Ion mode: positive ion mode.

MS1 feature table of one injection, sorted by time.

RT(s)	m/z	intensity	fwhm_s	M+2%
635	358.142	3.0e1	4	-
635	1372.623	1.6e1	3	-
635	1069.865	1.4e1	2	-
636	1043.920	6.4e1	3	-
636	673.249	6.2e1	3	-
636	366.126	5.1e1	4	-
636	569.197	4.2e1	4	-
636	660.316	3.9e1	4	-
636	269.164	2.7e1	4	-
636	279.218	2.1e1	5	-
636	285.111	1.8e1	3	-
636	229.133	1.5e1	4	-
636	112.517	1.4e1	6	-
636	368.128	6.6e1	3	-
636	715.277	4.2e1	4	-
636	1293.514	2.2e1	3	-
636	779.225	2.0e1	4	-
636	664.750	1.6e1	3	-
636	735.221	1.5e1	4	-
637	617.225	7.0e1	5	-
637	648.149	3.5e1	3	-
638	128.952	3.1e1	9	-
639	468.280	8.4e1	3	-
639	100.512	2.6e1	33	-
640	158.963	7.4e1	20	-
640	184.983	2.4e1	11	-
640	139.990	3.2e1	15	-
641	478.260	5.4e1	3	-
641	158.002	3.1e1	25	-
641	143.967	1.9e1	7	-
641	130.009	1.5e1	4	-
642	111.982	1.4e1	5	-
642	110.021	3.2e1	15	-
643	540.266	7.4e1	3	-
644	141.964	4.2e1	20	-
644	412.185	3.9e1	3	-
645	140.996	1.4e1	3	-
645	100.516	2.0e1	5	-
646	100.016	1.3e1	5	-
647	186.960	2.7e1	3	-
651	112.519	1.5e1	20	-
652	128.956	3.2e1	17	-
654	130.971	3.6e1	35	-
654	115.972	1.9e1	6	-
655	113.968	4.9e1	41	-
655	295.219	3.1e1	3	-
655	110.023	3.0e1	12	-
655	139.991	2.4e1	3	-
655	111.983	1.3e1	9	-
656	158.963	7.1e1	27	-
656	366.353	1.5e1	3	-
657	141.959	3.9e1	5	-
658	353.127	3.2e1	3	-
658	139.988	2.9e1	3	-
658	578.241	2.2e1	3	-
658	331.120	6.9e1	3	-
658	259.199	4.5e1	3	-
658	330.114	3.5e1	4	-
658	595.244	3.5e1	5	-
658	607.293	3.3e1	2	-
658	335.118	2.6e1	5	-
658	149.133	2.0e1	3	-
659	333.123	6.0e1	5	-
659	348.121	5.9e1	4	-
659	259.195	5.1e1	5	-
659	233.146	2.6e1	4	-
660	617.230	1.6e1	4	-
660	158.006	2.1e1	9	-
662	430.860	3.8e1	4	-
662	141.958	3.3e1	7	-
663	130.970	2.4e1	13	-
663	141.964	4.6e1	4	-
663	139.989	2.7e1	3	-
664	110.021	3.5e1	9	-
664	100.513	3.1e1	24	-
665	679.322	1.8e1	2	-
665	662.326	1.7e1	3	-
665	130.008	1.6e1	6	-
666	696.350	5.3e1	5	-
666	661.332	2.9e1	3	-
667	561.136	6.7e1	6	-
667	563.135	2.8e1	2	-
667	413.185	1.9e1	4	-
667	336.244	1.4e1	5	-
667	217.187	1.3e1	4	-
667	991.412	5.9e1	4	-
667	1065.336	5.6e1	4	-
667	1062.312	3.6e1	4	-
667	229.042	3.4e1	3	-
667	461.167	2.6e1	7	-
667	469.086	2.6e1	7	-
667	128.957	2.3e1	4	-
668	559.132	8.4e1	4	-
668	1063.313	5.9e1	4	-
668	259.199	4.7e1	5	-
668	494.288	3.9e1	3	-
668	241.190	2.3e1	3	-
668	143.960	1.8e1	6	-
668	811.731	1.3e1	4	-
668	558.122	8.5e1	4	-
